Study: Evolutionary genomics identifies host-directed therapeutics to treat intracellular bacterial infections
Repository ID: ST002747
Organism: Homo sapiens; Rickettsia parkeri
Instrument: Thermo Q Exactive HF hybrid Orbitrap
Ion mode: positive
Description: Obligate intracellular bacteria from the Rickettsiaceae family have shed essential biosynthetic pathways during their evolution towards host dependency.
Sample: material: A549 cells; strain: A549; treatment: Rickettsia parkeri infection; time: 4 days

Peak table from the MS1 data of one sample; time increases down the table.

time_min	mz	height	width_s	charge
11.61	1017.9044	7.7e5	11	-
11.63	996.8928	4.1e6	11	1
11.63	1087.9454	2.0e6	7	-
11.63	301.7963	1.4e6	4	-
11.64	1005.9540	1.2e6	7	-
11.64	850.8232	5.1e6	9	1
11.65	1086.9418	2.5e6	8	-
11.65	1022.9067	2.0e6	9	1
11.66	876.8392	5.5e6	8	1
11.66	988.9231	5.3e6	8	1
11.66	301.7896	2.0e6	5	-
11.66	233.2190	1.6e6	6	-
11.66	233.4699	1.0e6	6	-
11.67	239.7153	2.2e6	7	2
11.67	233.2116	1.9e6	6	2
11.67	239.9660	1.5e6	7	-
11.67	953.7944	1.3e6	7	1
11.67	233.4623	1.2e6	6	-
11.67	990.9400	7.9e6	6	1
11.67	976.9265	5.9e6	6	1
11.67	880.8325	2.0e6	6	1
11.67	659.5974	1.1e6	5	1
11.67	1005.8228	8.6e5	10	-
11.68	937.8196	9.3e6	8	1
11.68	1068.9892	7.9e6	10	1
11.68	1054.9741	7.0e6	10	1
11.68	902.8565	2.9e6	10	1
11.68	239.7231	1.7e6	6	2
11.68	239.9738	1.2e6	6	-
11.68	537.5366	1.2e6	12	1
11.69	963.8353	1.0e7	9	1
11.69	911.8037	3.3e6	7	1
11.69	246.2190	1.0e6	9	2
11.69	605.5503	9.0e5	14	-
11.69	633.5816	8.6e5	5	-
11.70	246.2271	8.3e5	7	2
11.70	979.8094	1.5e6	9	1
11.70	1049.9280	8.1e5	7	-
11.71	966.8848	4.8e6	17	1
11.73	989.8508	5.6e6	10	1
11.74	301.7972	9.1e5	5	-
11.76	1015.8663	2.3e6	10	1
11.77	1095.0051	2.9e6	12	1
11.77	1080.9892	2.4e6	13	1
11.77	928.8715	1.7e6	10	1
11.78	1060.9272	7.3e6	7	1
11.80	844.7809	1.2e6	5	-
11.80	951.8364	9.9e5	8	-
11.81	920.9020	1.4e6	5	1
11.81	301.7926	1.3e6	4	-
11.81	937.9275	7.7e5	5	-
11.82	843.7775	2.0e6	5	-
11.82	986.9492	1.8e6	4	1
11.82	1041.8820	1.0e6	9	-
11.82	894.8822	8.8e5	5	1
11.83	948.9325	1.1e7	5	1
11.83	934.9173	9.9e6	5	1
11.83	591.5714	8.4e6	5	1
11.83	565.5548	7.9e6	4	1
11.83	869.7938	6.8e6	6	1
11.83	960.9329	6.0e6	5	1
11.83	908.9013	3.5e6	4	1
11.83	847.8116	3.0e6	4	1
11.83	563.5401	2.9e6	5	1
11.83	873.8282	1.6e6	5	1
11.83	537.5245	1.5e6	4	1
11.83	1122.0239	1.1e6	9	-
11.83	990.8866	1.0e6	4	1
11.83	578.5227	7.8e5	6	-
11.83	535.5088	7.7e5	6	-
11.83	1062.9409	7.8e6	16	1
11.83	974.9490	6.8e6	6	1
11.83	922.9161	3.3e6	4	1
11.83	1107.0046	1.4e6	10	1
11.83	821.7956	1.3e6	4	1
11.83	906.8853	7.9e5	4	1
11.84	998.9105	1.0e7	8	1
11.84	895.8092	4.7e6	7	1
11.84	617.5870	1.5e6	6	-
11.84	977.8516	1.4e6	7	1
11.85	920.8598	4.2e6	6	1
11.85	1000.9645	2.2e6	7	1
11.85	369.3517	2.1e6	5	1
11.85	1121.0197	1.4e6	9	-
11.85	1042.8834	8.4e5	7	-
11.87	921.8239	1.7e6	7	1
11.88	1026.9834	1.0e6	5	1
11.88	947.8400	8.6e5	6	1
11.88	1076.9990	8.3e5	3	-
11.88	992.9033	9.1e6	4	1
11.88	1018.9172	4.7e6	5	1
11.88	776.7279	1.3e6	4	-
11.88	802.7449	1.1e6	5	1
11.88	777.7316	1.1e6	4	1
11.88	997.8552	8.3e5	3	1
11.88	1147.0364	8.0e5	8	1
11.89	1114.9731	1.3e6	5	-
11.90	1088.9568	5.4e6	6	1
11.90	1024.9255	4.5e6	7	1
11.90	852.8384	9.5e5	4	1
